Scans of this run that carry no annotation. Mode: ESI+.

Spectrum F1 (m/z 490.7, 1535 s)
```text
248.7 | 198
266.7 | 642
284.3 | 210
297.8 | 106
298.4 | 174
327.9 | 190
346.1 | 44
369.0 | 47
377.1 | 78
378.3 | 586
378.9 | 814
394.7 | 49
396.3 | 134
399.8 | 357
408.8 | 58
410.1 | 999
439.8 | 325
443.9 | 139
448.1 | 195
454.9 | 186
456.1 | 157
461.0 | 53
476.9 | 103
490.9 | 172
```

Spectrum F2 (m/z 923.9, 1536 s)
```text
268.9 | 127
503.9 | 105
507.3 | 103
598.0 | 78
599.9 | 277
621.6 | 86
631.3 | 180
632.1 | 58
646.9 | 48
650.6 | 125
739.4 | 80
786.5 | 166
806.7 | 231
818.0 | 333
825.3 | 43
841.9 | 290
845.8 | 229
855.7 | 52
856.8 | 156
861.4 | 37
869.5 | 85
870.4 | 115
884.8 | 372
891.0 | 93
901.6 | 256
905.8 | 125
915.4 | 45
922.3 | 999
```

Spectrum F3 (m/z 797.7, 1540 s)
```text
459.1 | 175
612.4 | 503
666.6 | 448
680.8 | 535
685.2 | 389
691.7 | 99
712.1 | 527
737.5 | 999
761.0 | 572
767.1 | 115
769.9 | 336
780.0 | 340
780.7 | 58
```

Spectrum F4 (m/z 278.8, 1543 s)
```text
149.0 | 318
162.8 | 137
166.6 | 964
176.0 | 49
180.6 | 291
204.5 | 999
230.7 | 138
233.0 | 183
250.3 | 59
261.0 | 393
279.1 | 213
```

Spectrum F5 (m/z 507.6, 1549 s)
```text
212.5 | 657
266.9 | 279
281.9 | 584
312.3 | 118
368.3 | 132
382.6 | 442
391.5 | 158
394.9 | 97
395.9 | 152
413.6 | 598
426.5 | 873
428.2 | 75
429.2 | 152
430.8 | 104
432.4 | 67
437.2 | 805
439.0 | 383
462.8 | 130
465.5 | 286
475.6 | 127
478.0 | 275
483.8 | 566
488.5 | 135
490.9 | 999
493.4 | 132
496.8 | 441
500.3 | 506
508.0 | 181
```

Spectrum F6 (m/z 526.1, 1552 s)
```text
191.0 | 319
295.5 | 154
317.8 | 760
324.3 | 71
351.2 | 160
362.3 | 365
370.7 | 358
394.9 | 64
396.5 | 686
399.4 | 811
405.9 | 73
412.8 | 182
414.7 | 276
424.9 | 588
427.5 | 191
438.3 | 157
446.5 | 705
448.9 | 131
475.3 | 164
507.6 | 376
509.0 | 999
510.9 | 198
520.5 | 98
525.8 | 364
```

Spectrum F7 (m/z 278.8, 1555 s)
```text
104.6 | 76
132.8 | 119
148.8 | 475
166.7 | 585
180.3 | 85
200.1 | 96
200.7 | 26
204.5 | 999
222.3 | 25
250.7 | 129
260.7 | 237
264.5 | 54
278.9 | 222
```

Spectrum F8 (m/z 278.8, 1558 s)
```text
148.7 | 541
166.8 | 619
202.7 | 63
204.0 | 131
204.6 | 999
246.4 | 131
250.5 | 259
261.0 | 97
264.5 | 60
```

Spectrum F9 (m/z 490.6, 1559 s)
```text
266.6 | 112
284.1 | 198
298.0 | 106
306.6 | 33
309.1 | 40
348.8 | 134
355.8 | 78
364.2 | 214
378.0 | 236
378.7 | 999
382.4 | 247
395.7 | 68
404.8 | 40
409.3 | 102
410.6 | 178
412.3 | 69
430.7 | 24
444.1 | 201
461.1 | 130
462.3 | 113
467.9 | 192
473.1 | 265
475.0 | 121
477.7 | 116
480.0 | 69
490.4 | 266
```

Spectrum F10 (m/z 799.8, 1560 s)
```text
341.0 | 272
469.8 | 169
471.8 | 999
490.2 | 677
522.2 | 738
560.6 | 205
593.1 | 195
660.7 | 218
666.0 | 350
667.6 | 89
709.9 | 174
738.0 | 786
749.3 | 216
755.2 | 220
762.5 | 546
767.0 | 711
771.0 | 153
779.2 | 552
780.9 | 393
```

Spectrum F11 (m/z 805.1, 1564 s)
```text
413.0 | 999
414.0 | 732
421.0 | 24
430.9 | 46
443.4 | 64
451.5 | 62
506.0 | 36
573.1 | 26
739.2 | 82
757.0 | 35
760.2 | 33
772.5 | 52
785.9 | 43
803.6 | 81
805.3 | 162
```

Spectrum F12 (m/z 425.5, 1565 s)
```text
288.8 | 74
318.8 | 87
370.5 | 43
383.5 | 135
393.7 | 77
395.9 | 141
403.5 | 999
406.8 | 155
415.7 | 169
```

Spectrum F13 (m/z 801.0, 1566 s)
```text
413.4 | 260
568.8 | 267
586.0 | 112
624.5 | 516
637.5 | 182
643.2 | 43
649.8 | 61
665.1 | 434
674.3 | 74
696.0 | 63
721.1 | 295
726.6 | 93
732.6 | 66
748.5 | 135
750.2 | 70
765.2 | 55
769.4 | 256
798.8 | 234
801.3 | 999
```

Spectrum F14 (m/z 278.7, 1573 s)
```text
148.8 | 802
166.6 | 999
180.8 | 323
188.9 | 42
204.4 | 508
232.6 | 38
242.4 | 191
246.1 | 55
249.1 | 397
260.8 | 141
264.4 | 225
279.0 | 329
```

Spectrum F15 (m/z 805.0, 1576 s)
```text
412.4 | 131
413.1 | 969
414.1 | 999
444.0 | 29
537.9 | 69
559.1 | 42
561.2 | 23
727.2 | 33
754.6 | 70
758.5 | 78
773.8 | 37
787.2 | 36
802.9 | 57
805.0 | 94
```

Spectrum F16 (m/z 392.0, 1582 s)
```text
112.4 | 65
148.9 | 961
162.9 | 53
166.7 | 519
180.5 | 22
259.3 | 39
260.3 | 330
261.4 | 33
278.6 | 999
279.7 | 49
```

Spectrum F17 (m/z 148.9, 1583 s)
```text
116.6 | 999
133.3 | 35
134.5 | 311
142.9 | 25
148.7 | 407
```

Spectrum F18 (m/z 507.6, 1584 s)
```text
241.8 | 132
300.1 | 213
312.9 | 482
332.7 | 167
349.6 | 189
351.6 | 110
360.9 | 623
372.6 | 115
380.6 | 982
381.3 | 120
391.9 | 146
394.4 | 219
395.8 | 691
410.0 | 277
412.1 | 452
414.0 | 204
416.8 | 999
425.5 | 462
448.1 | 111
455.2 | 256
461.4 | 330
462.1 | 152
471.4 | 143
473.0 | 106
489.8 | 257
493.2 | 299
501.4 | 364
503.3 | 141
```

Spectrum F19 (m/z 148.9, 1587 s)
```text
101.7 | 29
115.7 | 61
116.5 | 999
134.5 | 462
148.7 | 327
```

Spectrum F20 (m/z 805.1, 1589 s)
```text
413.0 | 872
414.0 | 999
522.6 | 31
645.3 | 24
673.0 | 26
733.1 | 27
797.7 | 24
805.3 | 102
```

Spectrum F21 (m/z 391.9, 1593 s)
```text
112.6 | 36
148.9 | 999
149.9 | 34
162.9 | 53
166.7 | 389
180.6 | 47
258.8 | 36
260.3 | 280
277.7 | 25
278.6 | 862
279.8 | 41
```

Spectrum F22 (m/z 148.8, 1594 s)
```text
84.7 | 24
101.6 | 42
102.7 | 25
116.5 | 999
129.7 | 55
134.5 | 165
146.9 | 27
148.7 | 149
```

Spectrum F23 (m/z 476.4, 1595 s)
```text
240.6 | 136
268.2 | 126
334.4 | 326
335.6 | 999
336.5 | 122
349.1 | 370
349.8 | 209
352.3 | 563
353.3 | 968
354.5 | 435
362.8 | 271
364.0 | 259
365.0 | 422
366.3 | 847
367.5 | 747
368.7 | 200
370.4 | 365
379.9 | 841
380.6 | 367
381.5 | 194
382.6 | 420
389.8 | 132
394.4 | 780
395.2 | 961
410.1 | 146
425.7 | 179
443.8 | 142
453.0 | 137
```

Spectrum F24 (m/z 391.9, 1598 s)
```text
112.5 | 47
148.8 | 999
150.0 | 22
163.0 | 41
166.6 | 441
180.6 | 56
257.9 | 22
259.8 | 114
260.5 | 188
278.7 | 951
```

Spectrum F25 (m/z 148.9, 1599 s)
```text
84.6 | 58
116.5 | 999
120.3 | 58
130.9 | 26
134.5 | 304
148.7 | 552
```

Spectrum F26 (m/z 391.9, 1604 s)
```text
112.4 | 55
148.9 | 999
162.9 | 34
166.7 | 415
180.7 | 27
259.3 | 26
260.3 | 343
278.7 | 907
279.7 | 25
```

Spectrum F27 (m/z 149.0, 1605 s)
```text
110.9 | 25
113.7 | 44
116.5 | 999
129.8 | 44
133.2 | 21
134.5 | 312
135.8 | 24
148.9 | 239
```

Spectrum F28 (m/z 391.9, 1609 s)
```text
112.5 | 47
148.9 | 999
149.7 | 28
162.8 | 38
166.7 | 582
167.9 | 23
180.6 | 67
259.9 | 136
260.5 | 264
277.9 | 20
278.7 | 887
279.7 | 22
```

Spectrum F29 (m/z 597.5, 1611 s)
```text
186.4 | 226
200.5 | 143
242.2 | 133
305.9 | 327
336.7 | 118
354.3 | 278
355.1 | 226
361.5 | 637
373.4 | 115
410.3 | 121
417.5 | 524
418.2 | 195
466.6 | 96
475.0 | 105
480.6 | 307
483.8 | 260
484.9 | 487
498.3 | 162
503.1 | 161
512.3 | 95
541.1 | 999
553.3 | 91
565.5 | 141
566.1 | 145
579.1 | 584
580.2 | 157
585.6 | 101
595.4 | 98
```

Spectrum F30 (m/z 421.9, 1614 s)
```text
249.3 | 257
266.4 | 914
281.4 | 992
291.8 | 58
308.9 | 137
314.8 | 185
361.7 | 350
363.0 | 156
376.8 | 466
379.1 | 469
379.7 | 65
386.2 | 253
393.0 | 163
403.8 | 280
405.0 | 999
418.9 | 409
421.9 | 929
```

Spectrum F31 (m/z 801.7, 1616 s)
```text
432.9 | 269
506.6 | 224
670.5 | 128
677.9 | 556
696.1 | 264
719.5 | 415
736.5 | 663
759.0 | 707
764.7 | 290
772.6 | 779
780.6 | 999
783.3 | 723
801.8 | 775
```

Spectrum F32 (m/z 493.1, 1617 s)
```text
268.7 | 360
286.0 | 64
286.6 | 131
292.6 | 93
298.3 | 47
300.3 | 116
306.6 | 56
360.9 | 74
374.8 | 123
378.7 | 58
380.8 | 325
391.9 | 53
395.0 | 53
397.2 | 84
398.3 | 874
400.8 | 46
404.5 | 114
410.3 | 52
411.6 | 236
412.4 | 999
413.7 | 47
416.7 | 56
418.7 | 253
436.2 | 82
439.3 | 72
464.0 | 121
475.1 | 111
493.0 | 313
```

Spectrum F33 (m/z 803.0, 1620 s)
```text
489.1 | 336
577.0 | 195
661.0 | 497
706.8 | 47
749.7 | 140
760.1 | 414
766.3 | 313
783.0 | 999
802.6 | 713
803.3 | 344
```

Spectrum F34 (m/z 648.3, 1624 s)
```text
366.8 | 177
368.4 | 214
412.9 | 104
486.3 | 257
517.9 | 150
521.4 | 846
522.3 | 80
532.9 | 139
567.0 | 336
570.2 | 572
603.8 | 999
612.8 | 362
629.9 | 356
648.4 | 905
```

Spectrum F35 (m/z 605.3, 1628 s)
```text
278.9 | 55
313.3 | 113
348.7 | 35
357.6 | 25
361.9 | 28
368.6 | 38
369.4 | 231
370.1 | 33
409.3 | 31
409.9 | 115
418.1 | 76
425.4 | 206
426.1 | 43
441.7 | 33
463.7 | 52
478.4 | 45
482.8 | 53
493.0 | 414
506.1 | 27
512.8 | 33
549.1 | 999
553.9 | 37
575.8 | 26
588.6 | 30
594.9 | 416
596.1 | 60
597.2 | 29
605.0 | 270
```

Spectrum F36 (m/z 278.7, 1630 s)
```text
112.3 | 32
149.0 | 868
164.8 | 52
166.6 | 696
167.4 | 135
204.5 | 999
222.8 | 89
228.6 | 118
248.9 | 178
250.6 | 182
260.8 | 581
264.3 | 153
```

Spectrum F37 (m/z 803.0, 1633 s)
```text
430.9 | 219
620.4 | 351
674.0 | 189
675.5 | 170
690.3 | 57
699.9 | 123
711.3 | 161
767.2 | 123
771.4 | 528
773.3 | 197
803.1 | 999
```

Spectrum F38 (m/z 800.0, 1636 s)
```text
412.9 | 250
426.3 | 222
433.6 | 135
440.8 | 226
472.1 | 176
596.0 | 545
628.5 | 999
629.8 | 368
635.8 | 604
682.6 | 276
703.8 | 111
731.6 | 688
740.7 | 434
754.0 | 400
763.2 | 54
764.0 | 160
767.0 | 454
769.2 | 272
770.8 | 177
782.4 | 493
792.3 | 351
800.0 | 469
```

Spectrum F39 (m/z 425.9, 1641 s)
```text
211.1 | 273
214.7 | 186
239.2 | 275
313.9 | 999
368.7 | 407
380.4 | 132
389.8 | 503
408.3 | 443
409.0 | 793
425.9 | 326
```

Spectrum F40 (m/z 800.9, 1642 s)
```text
409.8 | 90
445.9 | 291
448.8 | 126
529.2 | 192
629.2 | 255
667.1 | 195
667.8 | 127
671.9 | 260
676.9 | 93
679.0 | 108
734.3 | 87
742.6 | 254
747.1 | 68
754.7 | 92
758.2 | 607
762.9 | 358
782.1 | 62
788.3 | 204
790.7 | 104
801.1 | 999
```

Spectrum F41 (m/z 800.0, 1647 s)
```text
422.8 | 118
425.4 | 46
490.3 | 248
559.3 | 125
575.5 | 416
588.6 | 190
612.7 | 360
627.9 | 82
655.4 | 237
704.5 | 951
736.0 | 165
752.9 | 999
758.3 | 979
760.9 | 624
782.3 | 566
790.5 | 456
793.4 | 458
796.2 | 667
800.1 | 918
```

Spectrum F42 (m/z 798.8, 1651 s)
```text
341.2 | 209
470.2 | 146
504.7 | 155
507.1 | 242
546.1 | 35
593.4 | 135
605.7 | 751
615.7 | 162
618.8 | 441
640.9 | 158
662.7 | 129
678.0 | 126
685.2 | 176
700.1 | 453
725.8 | 228
738.1 | 252
744.5 | 111
770.1 | 187
787.8 | 130
799.0 | 999
```

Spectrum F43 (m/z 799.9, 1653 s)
```text
288.6 | 248
508.9 | 147
563.8 | 642
604.5 | 203
649.4 | 128
650.9 | 209
665.0 | 748
680.8 | 587
697.8 | 405
700.4 | 282
708.3 | 999
715.8 | 651
721.2 | 311
736.2 | 212
740.5 | 279
757.1 | 470
788.9 | 152
791.2 | 549
```

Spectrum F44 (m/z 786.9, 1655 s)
```text
396.7 | 326
427.4 | 99
463.3 | 120
491.9 | 114
537.7 | 165
594.1 | 110
603.2 | 102
610.4 | 51
652.0 | 292
653.3 | 181
656.9 | 248
672.6 | 67
675.2 | 230
691.1 | 195
696.0 | 121
700.8 | 150
704.8 | 81
706.9 | 36
726.2 | 412
757.7 | 190
762.3 | 55
769.3 | 65
771.3 | 33
787.1 | 999
```

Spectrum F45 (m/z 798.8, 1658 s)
```text
298.5 | 214
394.3 | 659
480.5 | 330
659.0 | 690
669.7 | 642
692.3 | 659
735.3 | 926
739.8 | 48
745.0 | 625
745.8 | 999
752.0 | 363
759.5 | 475
762.5 | 91
769.6 | 501
782.8 | 191
784.0 | 196
788.3 | 299
798.5 | 256
799.1 | 607
```

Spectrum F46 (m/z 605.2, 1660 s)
```text
277.8 | 22
313.6 | 100
348.6 | 20
361.7 | 27
366.5 | 23
368.8 | 29
369.7 | 27
397.2 | 21
409.7 | 81
413.8 | 22
417.5 | 41
425.0 | 34
425.6 | 261
437.0 | 32
441.3 | 26
446.6 | 24
463.6 | 24
493.0 | 544
514.1 | 40
548.2 | 46
549.1 | 999
590.6 | 45
595.0 | 399
605.2 | 66
```

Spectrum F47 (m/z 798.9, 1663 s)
```text
479.2 | 883
503.1 | 462
599.0 | 253
602.6 | 468
620.0 | 357
633.2 | 178
637.1 | 781
658.5 | 421
663.2 | 999
720.0 | 595
747.9 | 459
753.6 | 205
770.6 | 566
771.5 | 128
781.0 | 645
785.6 | 442
788.9 | 375
797.3 | 912
```

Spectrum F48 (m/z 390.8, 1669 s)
```text
112.2 | 28
148.9 | 999
163.0 | 35
166.6 | 552
259.3 | 33
260.4 | 188
278.7 | 753
```

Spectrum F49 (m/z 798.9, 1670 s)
```text
373.1 | 433
425.6 | 41
457.7 | 104
468.1 | 51
476.1 | 391
504.6 | 94
577.3 | 454
619.4 | 496
676.0 | 146
682.7 | 396
697.0 | 343
710.0 | 174
724.8 | 185
730.6 | 92
735.7 | 178
758.5 | 384
762.8 | 248
781.1 | 644
799.1 | 999
```

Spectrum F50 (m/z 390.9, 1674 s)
```text
148.9 | 999
162.9 | 36
166.0 | 28
166.7 | 554
180.7 | 34
260.4 | 193
277.7 | 42
278.6 | 766
```

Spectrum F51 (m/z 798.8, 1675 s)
```text
317.0 | 120
499.3 | 641
550.1 | 132
575.6 | 261
596.3 | 246
604.3 | 999
641.0 | 50
656.9 | 405
658.4 | 55
662.7 | 731
669.1 | 502
679.8 | 161
684.8 | 214
686.2 | 504
699.1 | 381
700.6 | 83
715.6 | 926
741.7 | 123
742.4 | 654
769.3 | 248
771.9 | 414
784.9 | 493
797.0 | 317
```

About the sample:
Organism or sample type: Pseudomonas aeruginosa
Mass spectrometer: LCQ Advantage
Study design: Pseudomonas aeruginosa PA14 was grown with or without the bile acid taurolithocholic acid (TLCA) to see how it alters specialized metabolism. Extracts were separated into fractions A-G and analysed by tandem MS, with media-only and media plus TLCA controls.
Strain: PA14
Treatment: taurolithocholic acid (TLCA)
Title: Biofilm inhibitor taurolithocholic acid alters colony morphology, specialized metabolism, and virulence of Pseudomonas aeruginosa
